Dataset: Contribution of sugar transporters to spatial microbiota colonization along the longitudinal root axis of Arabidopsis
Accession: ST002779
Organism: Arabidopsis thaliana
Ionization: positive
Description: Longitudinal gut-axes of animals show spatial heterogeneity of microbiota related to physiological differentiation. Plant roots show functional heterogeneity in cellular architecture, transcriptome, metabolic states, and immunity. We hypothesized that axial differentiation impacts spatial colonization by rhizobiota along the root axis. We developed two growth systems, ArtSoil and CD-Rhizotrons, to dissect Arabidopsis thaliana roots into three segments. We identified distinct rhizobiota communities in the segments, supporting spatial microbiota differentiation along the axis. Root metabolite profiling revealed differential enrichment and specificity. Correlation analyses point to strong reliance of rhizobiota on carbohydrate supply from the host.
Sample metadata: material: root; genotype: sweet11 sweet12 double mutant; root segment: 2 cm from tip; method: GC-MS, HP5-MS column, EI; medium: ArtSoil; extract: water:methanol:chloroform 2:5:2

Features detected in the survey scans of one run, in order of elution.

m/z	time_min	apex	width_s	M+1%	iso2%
133.0	10.79	4.2e3	2	-	-
253.0	10.79	6.8e3	2	21	-
179.0	10.79	5.4e3	2	16	22
243.0	10.79	3.5e3	1	23	-
227.0	10.79	3.1e3	1	22	-
225.0	10.79	2.5e3	1	-	-
269.0	10.79	1.7e3	1	-	-
136.0	10.79	1.5e3	2	-	-
237.0	10.79	1.4e3	1	-	-
115.0	10.79	1.3e3	2	-	-
239.0	10.81	1.4e3	2	27	-
142.0	10.82	4.6e3	1	-	-
206.1	10.82	4.4e3	1	-	-
283.1	10.82	2.3e3	2	26	17
352.1	10.82	1.6e3	2	-	-
337.1	10.83	2.2e3	2	31	-
100.0	10.83	2.8e3	2	-	-
243.0	10.83	2.0e3	2	27	-
97.0	10.87	1.7e3	3	-	-
399.0	10.89	2.6e3	2	41	-
504.1	10.89	2.4e3	2	-	-
417.0	10.89	1.8e3	2	34	-
505.1	10.89	1.8e3	2	32	19
327.0	10.89	7.2e3	2	30	23
415.1	10.89	6.1e3	2	41	-
341.0	10.89	4.3e3	2	35	26
503.1	10.90	4.1e3	2	-	-
271.0	10.90	6.9e3	1	21	12
98.0	10.91	2.4e3	2	-	-
85.1	10.91	5.9e3	3	-	-
113.1	10.91	2.1e3	2	-	-
70.1	10.92	2.7e3	3	-	-
99.1	10.92	3.7e3	2	-	-
143.0	10.92	1.0e4	2	16	24
71.1	10.92	7.4e3	2	-	-
116.0	10.92	5.0e3	2	-	-
203.0	10.92	4.7e3	2	-	-
222.0	10.92	3.8e3	2	-	-
260.0	10.92	2.6e3	2	26	20
205.0	10.92	2.0e3	2	-	-
155.0	10.92	1.8e3	2	-	-
291.0	10.92	1.8e3	2	33	-
223.0	10.92	1.7e3	2	-	-
83.0	10.92	1.6e3	3	-	-
350.0	10.92	1.5e3	2	29	-
103.9	10.92	1.3e3	2	-	-
159.0	10.92	1.3e3	2	-	-
319.1	10.93	1.0e4	2	35	18
72.1	10.93	1.0e4	2	-	-
305.1	10.93	7.2e3	2	-	-
129.0	10.93	5.1e3	4	-	-
204.0	10.93	3.1e3	2	-	-
115.0	10.93	3.1e3	2	-	-
163.0	10.93	2.6e3	2	-	-
151.0	10.93	2.5e3	2	-	-
61.0	10.93	2.4e3	2	-	-
105.0	10.93	1.8e3	2	-	-
207.0	10.93	5.1e3	3	-	-
293.0	10.93	1.3e3	1	-	-
84.0	10.95	3.8e3	2	-	-
209.0	10.96	1.8e3	2	-	-
243.1	10.96	3.2e3	2	-	-
244.0	10.96	1.5e3	1	-	-
137.0	10.96	1.4e3	2	-	-
99.1	10.99	3.8e3	3	-	-
123.1	10.99	2.7e3	2	15	-
67.0	10.99	1.9e3	3	-	-
95.0	10.99	1.4e3	3	-	-
81.0	10.99	1.3e3	3	-	-
97.1	11.00	4.0e3	3	-	-
109.0	11.00	1.5e3	2	-	-
85.0	11.00	2.0e3	3	-	-
86.0	11.02	2.2e3	4	-	-
200.1	11.02	1.6e3	2	-	-
88.9	11.02	1.6e3	3	-	-
227.1	11.02	1.5e3	3	-	-
103.0	11.03	8.0e3	2	15	-
161.1	11.03	7.7e3	2	17	12
100.0	11.03	7.3e3	2	-	-
101.0	11.03	6.2e3	2	-	-
146.0	11.03	2.8e3	2	-	-
83.0	11.03	2.0e3	4	-	-
115.0	11.03	9.6e3	2	-	-
128.0	11.03	5.2e3	2	-	-
141.0	11.03	3.8e3	1	-	-
88.0	11.03	2.4e3	2	-	-
145.0	11.03	2.1e3	2	-	-
102.0	11.03	1.7e3	3	-	-
191.0	11.03	1.7e3	2	-	-
159.0	11.03	1.7e3	2	-	-
184.9	11.03	1.6e3	2	-	-
201.0	11.03	1.5e3	2	-	-
142.0	11.03	1.5e3	2	-	-
204.0	11.03	1.3e3	1	-	-
111.0	11.03	5.1e3	2	-	-
129.0	11.03	3.0e3	2	-	-
275.1	11.03	2.7e3	1	31	13
172.0	11.03	2.4e3	2	-	-
143.0	11.03	1.9e3	2	-	-
221.1	11.06	4.4e3	2	-	-
341.0	11.06	2.1e3	2	-	-
355.0	11.06	1.4e3	2	33	-
517.1	11.06	1.3e3	2	-	-
222.0	11.06	1.3e3	2	-	-
116.0	11.10	3.5e3	2	-	-
171.0	11.10	2.1e3	3	-	-
115.0	11.11	3.0e3	2	-	-
96.1	11.11	7.8e3	2	-	-
113.0	11.11	7.1e3	2	16	-
132.0	11.11	7.1e3	2	-	-
201.1	11.11	6.4e3	2	17	10
121.1	11.11	6.1e3	2	14	21
173.1	11.11	6.0e3	2	-	-
214.1	11.11	5.9e3	2	-	-
95.1	11.11	5.7e3	2	-	-
185.0	11.11	3.2e3	2	-	-
137.1	11.11	3.1e3	2	-	-
101.0	11.11	2.8e3	2	-	-
172.0	11.11	2.7e3	2	-	-
67.0	11.11	2.5e3	2	-	-
110.1	11.11	2.2e3	2	-	-
82.1	11.11	2.1e3	2	-	-
89.0	11.11	1.9e3	2	-	-
105.0	11.11	1.5e3	3	-	-
88.0	11.11	1.4e3	1	-	-
187.0	11.11	1.4e3	2	-	-
109.1	11.11	9.9e3	2	-	-
72.0	11.11	6.4e3	2	-	-
70.1	11.11	4.8e3	2	-	-
71.0	11.11	4.3e3	2	-	-
87.0	11.11	3.8e3	2	-	-
61.0	11.11	3.3e3	2	11	-
81.0	11.11	2.4e3	2	-	-
93.0	11.11	2.1e3	2	-	-
228.1	11.11	1.9e3	2	-	-
227.1	11.11	1.8e3	2	-	-
91.0	11.11	1.8e3	3	-	-
124.1	11.11	1.6e3	1	-	-
199.0	11.11	1.4e3	2	-	-
133.0	11.12	3.8e3	3	-	-
191.1	11.13	5.9e3	2	-	-
192.0	11.13	1.4e3	2	-	-
174.1	11.14	4.7e3	2	-	-
142.0	11.15	1.9e3	4	-	-
175.0	11.15	1.4e3	1	-	-
267.0	11.15	2.4e3	2	-	-
268.0	11.16	1.4e3	2	-	-
369.1	11.16	2.8e3	2	26	13
349.1	11.16	2.4e3	2	21	-
217.0	11.17	2.3e3	2	-	-
205.0	11.17	1.4e3	2	24	-
221.1	11.18	3.0e3	2	-	-
340.9	11.18	1.3e3	4	-	-
114.0	11.20	2.2e3	2	-	-
61.0	11.23	3.2e3	4	-	-
348.1	11.23	1.7e3	2	-	-
317.1	11.23	1.7e3	2	-	-
250.0	11.23	1.6e3	2	-	-
293.1	11.24	3.5e3	2	-	-
207.9	11.24	1.7e3	2	-	-
350.1	11.24	1.6e3	2	-	-
116.0	11.24	2.6e3	2	-	-
89.0	11.24	1.3e3	6	-	-
163.1	11.24	6.9e3	2	-	-
132.0	11.24	4.9e3	2	-	-
103.0	11.24	4.3e3	4	-	-
160.0	11.24	3.8e3	2	-	-
221.1	11.24	3.3e3	2	-	-
143.0	11.24	3.1e3	3	-	-
135.0	11.24	2.3e3	3	-	-
164.0	11.24	1.6e3	1	-	-
262.1	11.24	1.6e3	2	-	-
131.0	11.25	1.0e4	3	-	-
292.1	11.25	8.6e3	1	-	-
334.1	11.25	8.2e3	1	37	16
72.1	11.25	7.0e3	3	-	-
130.0	11.25	6.5e3	3	-	-
70.0	11.25	6.0e3	2	-	-
142.0	11.25	5.8e3	2	-	-
172.1	11.25	5.3e3	2	-	-
349.2	11.25	4.8e3	2	-	-
129.0	11.25	3.1e3	5	-	-
205.1	11.25	2.9e3	2	-	-
99.0	11.25	2.9e3	3	-	-
191.0	11.25	2.5e3	2	-	-
146.1	11.25	2.4e3	2	-	-
173.0	11.25	1.9e3	2	-	-
246.1	11.25	1.8e3	2	-	-
171.0	11.25	1.6e3	4	-	-
206.0	11.25	1.5e3	2	-	-
294.0	11.25	1.4e3	2	-	-
115.0	11.25	5.0e3	2	-	-
245.0	11.25	4.4e3	2	-	-
244.0	11.25	4.0e3	2	-	-
144.0	11.25	2.6e3	2	-	-
98.0	11.25	2.3e3	3	-	-
215.0	11.26	1.5e3	3	-	-
214.0	11.26	4.2e3	2	-	-
86.0	11.26	2.7e3	3	-	-
229.1	11.26	1.3e3	2	-	-
